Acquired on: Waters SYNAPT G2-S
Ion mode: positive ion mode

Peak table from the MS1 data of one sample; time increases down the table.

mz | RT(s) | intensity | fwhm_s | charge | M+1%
336.162 | 137 | 3.5e2 | 2 | - | -
89.019 | 137 | 2.5e2 | 2 | - | -
72.045 | 137 | 2.3e2 | 2 | - | -
287.108 | 137 | 3.9e2 | 3 | - | -
115.056 | 137 | 2.4e2 | 2 | - | -
402.190 | 137 | 4.2e2 | 1 | - | -
485.195 | 137 | 3.5e2 | 4 | - | -
419.168 | 137 | 2.7e2 | 4 | - | -
220.078 | 137 | 2.6e2 | 4 | - | -
468.220 | 137 | 3.6e2 | 1 | - | -
271.134 | 137 | 2.7e2 | 2 | - | -
286.108 | 137 | 2.5e2 | 4 | - | -
543.242 | 138 | 2.4e2 | 3 | - | -
344.151 | 138 | 2.8e2 | 3 | - | -
221.077 | 138 | 4.6e2 | 1 | - | -
195.069 | 140 | 2.6e2 | 1 | - | -
195.067 | 144 | 2.5e2 | 3 | - | -
229.051 | 146 | 3.8e2 | 5 | 1 | 15
195.069 | 147 | 2.5e2 | 1 | - | -
279.095 | 149 | 2.7e2 | 3 | - | -
195.066 | 149 | 2.9e2 | 1 | - | -
279.094 | 152 | 2.6e2 | 2 | - | -
279.095 | 172 | 2.9e2 | 2 | - | -
279.093 | 177 | 2.5e2 | 3 | - | -
279.095 | 185 | 3.1e2 | 4 | - | -
279.095 | 193 | 2.8e2 | 5 | - | -
279.094 | 216 | 2.4e2 | 2 | - | -
273.185 | 243 | 2.4e2 | 1 | - | -
279.095 | 243 | 2.6e2 | 1 | - | -
279.093 | 249 | 2.9e2 | 1 | - | -
279.094 | 253 | 2.4e2 | 3 | 1 | 19
273.180 | 260 | 2.8e2 | 1 | - | -
279.095 | 267 | 2.3e2 | 2 | - | -
279.092 | 275 | 2.7e2 | 1 | - | -
279.096 | 275 | 2.3e2 | 2 | - | -
279.094 | 278 | 2.7e2 | 2 | - | -
279.094 | 285 | 3.2e2 | 4 | - | -
273.184 | 286 | 2.4e2 | 1 | - | -
230.053 | 289 | 2.5e2 | 1 | - | -
273.183 | 289 | 2.5e2 | 2 | - | -
279.095 | 289 | 3.0e2 | 1 | - | -
279.094 | 295 | 2.8e2 | 3 | - | -
273.182 | 298 | 3.0e2 | 4 | - | -
273.181 | 301 | 2.4e2 | 1 | - | -
279.095 | 307 | 2.5e2 | 6 | - | -
273.182 | 312 | 2.9e2 | 1 | - | -
230.054 | 313 | 2.5e2 | 3 | - | -
351.198 | 314 | 2.3e2 | 1 | 1 | 29
187.147 | 314 | 2.3e2 | 2 | - | -
279.096 | 323 | 2.4e2 | 5 | - | -
161.027 | 324 | 2.3e2 | 3 | - | -
161.028 | 330 | 2.5e2 | 3 | - | -
161.027 | 336 | 2.8e2 | 4 | - | -
279.093 | 337 | 2.4e2 | 1 | - | -
69.034 | 339 | 2.4e2 | 1 | - | -
279.096 | 339 | 2.4e2 | 2 | - | -
165.022 | 339 | 2.4e2 | 2 | - | -
230.053 | 345 | 2.5e2 | 1 | - | -
279.095 | 351 | 3.1e2 | 2 | - | -
69.034 | 356 | 2.4e2 | 3 | - | -
279.096 | 359 | 2.6e2 | 4 | - | -
279.092 | 362 | 2.4e2 | 1 | - | -
69.034 | 364 | 2.6e2 | 1 | - | -
189.058 | 365 | 2.4e2 | 2 | - | -
189.056 | 367 | 2.4e2 | 1 | - | -
230.053 | 368 | 3.0e2 | 3 | - | -
161.028 | 369 | 2.9e2 | 5 | - | -
230.054 | 371 | 2.3e2 | 6 | - | -
98.976 | 372 | 2.4e2 | 1 | - | -
279.096 | 372 | 2.7e2 | 3 | - | -
423.219 | 375 | 2.3e2 | 1 | - | -
351.195 | 377 | 2.7e2 | 6 | - | -
351.196 | 380 | 2.3e2 | 1 | - | -
161.027 | 382 | 3.1e2 | 1 | - | -
189.059 | 382 | 2.3e2 | 3 | - | -
161.027 | 385 | 2.8e2 | 2 | - | -
161.028 | 385 | 3.1e2 | 3 | - | -
279.094 | 386 | 2.6e2 | 3 | - | -
165.023 | 389 | 2.5e2 | 1 | - | -
161.027 | 392 | 4.2e2 | 1 | - | -
351.197 | 392 | 2.9e2 | 3 | - | -
407.222 | 394 | 2.6e2 | 1 | - | -
148.013 | 394 | 3.3e2 | 1 | - | -
187.145 | 397 | 2.3e2 | 2 | - | -
348.070 | 397 | 2.4e2 | 2 | - | -
408.214 | 398 | 2.4e2 | 1 | - | -
351.196 | 401 | 3.5e2 | 4 | - | -
165.023 | 402 | 2.6e2 | 1 | - | -
161.028 | 402 | 2.5e2 | 1 | - | -
408.220 | 403 | 2.5e2 | 1 | - | -
279.093 | 403 | 2.4e2 | 1 | - | -
348.071 | 404 | 3.4e2 | 3 | - | -
279.093 | 406 | 2.3e2 | 2 | - | -
230.056 | 407 | 2.9e2 | 3 | - | -
408.218 | 407 | 2.4e2 | 1 | - | -
69.034 | 407 | 2.7e2 | 1 | - | -
230.053 | 408 | 2.3e2 | 6 | - | -
69.034 | 409 | 2.4e2 | 3 | - | -
161.027 | 409 | 2.7e2 | 2 | - | -
408.219 | 409 | 2.5e2 | 2 | - | -
136.062 | 410 | 2.4e2 | 1 | - | -
165.023 | 411 | 2.7e2 | 6 | - | -
279.093 | 412 | 2.6e2 | 2 | - | -
230.055 | 413 | 2.6e2 | 1 | - | -
351.196 | 414 | 3.1e2 | 6 | - | -
161.028 | 415 | 3.1e2 | 2 | - | -
69.034 | 416 | 2.7e2 | 2 | - | -
148.013 | 419 | 2.9e2 | 2 | - | -
230.051 | 420 | 3.2e2 | 2 | - | -
161.029 | 421 | 2.5e2 | 2 | - | -
187.145 | 421 | 2.6e2 | 1 | - | -
189.056 | 421 | 2.3e2 | 2 | - | -
408.219 | 421 | 2.7e2 | 2 | - | -
189.058 | 422 | 2.5e2 | 1 | - | -
351.200 | 423 | 3.3e2 | 1 | - | -
136.063 | 424 | 2.5e2 | 2 | - | -
231.635 | 426 | 2.6e2 | 4 | - | -
423.218 | 427 | 2.4e2 | 5 | - | -
351.195 | 427 | 4.5e2 | 4 | - | -
189.059 | 428 | 2.6e2 | 2 | - | -
148.014 | 429 | 2.8e2 | 1 | - | -
161.027 | 429 | 3.0e2 | 2 | - | -
367.190 | 430 | 2.3e2 | 2 | - | -
161.028 | 432 | 3.7e2 | 3 | - | -
279.095 | 432 | 3.7e2 | 1 | 1 | 25
136.062 | 434 | 2.5e2 | 1 | - | -
268.104 | 435 | 2.6e2 | 1 | - | -
161.025 | 435 | 2.4e2 | 2 | - | -
279.093 | 436 | 2.7e2 | 4 | - | -
230.053 | 437 | 3.3e2 | 3 | - | -
408.219 | 437 | 3.2e2 | 6 | - | -
231.637 | 437 | 3.0e2 | 2 | - | -
279.095 | 439 | 2.4e2 | 2 | - | -
148.014 | 440 | 2.5e2 | 5 | - | -
408.222 | 440 | 2.4e2 | 4 | - | -
266.106 | 440 | 3.0e2 | 1 | - | -
189.059 | 441 | 2.5e2 | 1 | - | -
161.027 | 441 | 4.0e2 | 2 | - | -
165.022 | 442 | 2.8e2 | 1 | - | -
408.220 | 443 | 3.2e2 | 4 | 1 | 22
351.196 | 444 | 4.7e2 | 3 | - | -
136.064 | 444 | 2.4e2 | 5 | - | -
230.055 | 445 | 2.8e2 | 1 | - | -
279.095 | 445 | 2.3e2 | 1 | - | -
230.053 | 446 | 2.3e2 | 2 | - | -
237.637 | 447 | 2.9e2 | 2 | - | -
189.058 | 447 | 2.5e2 | 3 | - | -
408.218 | 448 | 2.7e2 | 7 | - | -
69.035 | 449 | 3.3e2 | 1 | - | -
279.093 | 450 | 3.0e2 | 2 | - | -
165.023 | 450 | 2.8e2 | 4 | - | -
210.112 | 450 | 2.6e2 | 5 | - | -
237.636 | 452 | 2.3e2 | 3 | - | -
266.106 | 453 | 2.3e2 | 1 | - | -
407.221 | 455 | 4.1e2 | 1 | - | -
266.107 | 455 | 3.2e2 | 1 | - | -
230.052 | 455 | 2.7e2 | 4 | - | -
279.096 | 456 | 2.3e2 | 4 | - | -
165.023 | 456 | 2.7e2 | 3 | - | -
262.164 | 456 | 2.4e2 | 1 | - | -
161.028 | 456 | 3.7e2 | 2 | 1 | 21
266.105 | 458 | 2.5e2 | 7 | - | -
367.190 | 460 | 2.7e2 | 1 | - | -
407.224 | 460 | 3.9e2 | 1 | - | -
148.013 | 460 | 2.3e2 | 2 | - | -
189.061 | 461 | 3.1e2 | 2 | - | -
230.053 | 463 | 3.0e2 | 5 | - | -
477.265 | 463 | 2.3e2 | 4 | - | -
407.222 | 463 | 3.4e2 | 7 | - | -
266.104 | 463 | 2.4e2 | 3 | - | -
408.217 | 463 | 2.6e2 | 4 | 1 | 39
279.094 | 465 | 2.9e2 | 4 | - | -
423.216 | 465 | 2.3e2 | 4 | - | -
266.107 | 465 | 3.3e2 | 1 | - | -
69.034 | 466 | 4.0e2 | 1 | - | -
148.012 | 466 | 2.5e2 | 2 | - | -
237.636 | 467 | 2.6e2 | 4 | - | -
189.058 | 467 | 2.6e2 | 2 | - | -
408.217 | 468 | 3.3e2 | 2 | - | -
237.635 | 469 | 2.6e2 | 1 | - | -
230.050 | 469 | 2.6e2 | 2 | - | -
408.217 | 470 | 3.9e2 | 1 | - | -
432.254 | 470 | 2.5e2 | 1 | - | -
407.220 | 471 | 4.1e2 | 1 | - | -
407.225 | 473 | 2.4e2 | 2 | - | -
408.220 | 473 | 3.0e2 | 4 | - | -
408.224 | 474 | 3.8e2 | 2 | - | -
148.013 | 474 | 2.6e2 | 1 | - | -
279.094 | 475 | 2.9e2 | 2 | - | -
161.027 | 475 | 3.6e2 | 5 | - | -
231.635 | 476 | 3.3e2 | 2 | - | -
279.097 | 478 | 2.9e2 | 3 | - | -
230.053 | 478 | 2.3e2 | 6 | - | -
408.220 | 479 | 2.7e2 | 2 | - | -
449.233 | 479 | 2.6e2 | 3 | - | -
189.059 | 479 | 3.3e2 | 2 | - | -
231.636 | 479 | 2.5e2 | 1 | - | -
148.012 | 480 | 2.3e2 | 2 | - | -
423.215 | 480 | 2.3e2 | 2 | - | -
230.052 | 481 | 2.7e2 | 1 | - | -
